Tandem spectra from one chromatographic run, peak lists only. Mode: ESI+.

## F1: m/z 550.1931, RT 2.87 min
118.0867[0.08]
123.0459[0.05]
151.0386[0.13]
181.0485[0.04]
285.0717[0.03]
303.0869[1.00]
304.0925[0.19]

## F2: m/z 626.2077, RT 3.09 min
297.0751[0.02]
315.0856[0.22]
316.0887[0.06]
393.9709[0.03]
394.9754[0.02]
416.9722[0.02]
455.9877[0.02]
456.9938[0.04]
475.9999[0.02]
476.9944[0.04]
477.9893[0.04]
478.9932[0.05]
540.0067[0.04]
541.0087[0.12]
542.0063[0.02]
559.0188[0.05]
622.0302[0.07]
623.0321[1.00]
624.0328[0.27]

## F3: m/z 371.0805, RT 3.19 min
107.0500[0.03]
129.1053[0.03]
132.9953[0.05]
139.0818[0.03]
153.0537[0.03]
161.0268[0.05]
161.1069[0.03]
169.0176[0.03]
177.9937[0.03]
179.0389[0.05]
185.0803[0.03]
195.0313[0.03]
197.0459[0.03]
200.0001[0.03]
205.0178[0.82]
206.0208[0.06]
209.0126[0.04]
210.1847[0.03]
215.0611[0.04]
223.0279[1.00]
224.0316[0.12]
225.0307[0.04]
227.0186[0.03]
241.0381[0.84]
242.0409[0.05]
243.0424[0.04]
259.0475[0.13]

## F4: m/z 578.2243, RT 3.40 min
123.0450[0.03]
144.1020[0.07]
151.0387[0.22]
152.0424[0.03]
285.0794[0.03]
303.0863[1.00]
304.0904[0.18]

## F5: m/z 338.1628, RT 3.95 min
87.0423[0.86]
152.0688[0.96]
336.2136[1.00]

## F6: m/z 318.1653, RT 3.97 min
79.0532[0.39]
84.0817[0.46]
123.0441[0.58]
149.0573[0.37]
150.0947[1.00]
178.0872[0.43]
181.0538[0.72]
187.0870[0.42]
195.0927[0.43]
219.0158[0.38]
302.1568[0.44]

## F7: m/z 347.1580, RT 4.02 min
137.0630[0.03]
148.0750[0.08]
153.0211[0.03]
180.0703[0.05]
196.0977[0.03]
204.0633[0.85]
205.0461[0.05]
205.0646[0.08]
206.0758[0.03]
209.0520[0.04]
210.0434[0.05]
219.0915[0.03]
222.0717[0.04]
227.0585[0.25]
240.0579[0.03]
245.0706[0.21]
263.0804[0.10]
271.2068[0.03]
301.0966[0.11]
319.1028[0.05]
347.1586[1.00]

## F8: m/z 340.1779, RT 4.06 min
122.0579[0.18]
124.0758[0.22]
136.0767[0.54]
137.0783[0.29]
164.0696[1.00]
165.0727[0.29]
180.1169[0.16]
181.0505[0.27]
183.0831[0.17]
195.0799[0.17]
219.0605[0.19]
241.0386[0.15]
338.2056[0.18]

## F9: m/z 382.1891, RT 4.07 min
99.0423[0.05]
119.0874[0.05]
123.0450[0.06]
147.1160[0.07]
165.0569[0.06]
185.0970[0.06]
194.0873[0.05]
199.1186[0.05]
221.0253[0.05]
260.1269[0.13]
303.1441[0.05]
311.2017[0.08]
365.1888[0.05]
379.1673[0.06]
382.1889[1.00]

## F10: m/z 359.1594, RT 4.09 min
90.9762[0.34]
110.9759[0.39]
123.1156[0.33]
126.0911[0.38]
159.0638[0.45]
167.0691[0.43]
181.0470[0.37]
202.1098[0.42]
204.0619[1.00]
207.0550[0.34]
216.1225[0.30]
233.0673[0.83]
251.0792[0.36]

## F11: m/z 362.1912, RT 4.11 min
140.0666[0.19]
245.0696[0.21]
318.1747[0.13]
359.6862[0.13]
362.1912[1.00]

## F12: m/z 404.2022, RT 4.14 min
89.0607[0.04]
111.0430[0.04]
145.0170[0.05]
204.0442[0.04]
233.0733[0.07]
245.0717[0.04]
263.0803[0.04]
268.0923[0.03]
272.1448[0.03]
277.0899[0.04]
287.1446[0.03]
303.1469[0.03]
305.1516[0.04]
328.0875[0.03]
374.1011[0.04]
391.1840[0.04]
393.2092[0.07]
401.2028[0.04]
401.2865[0.03]
401.6873[0.04]
402.1322[0.04]
404.2020[1.00]

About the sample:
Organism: Homo sapiens
Acquired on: maXis
Study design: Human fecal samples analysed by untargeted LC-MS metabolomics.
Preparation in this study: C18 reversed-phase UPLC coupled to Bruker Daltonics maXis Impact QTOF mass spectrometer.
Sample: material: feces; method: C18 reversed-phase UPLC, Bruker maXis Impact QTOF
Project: ONR - Human- QTOF
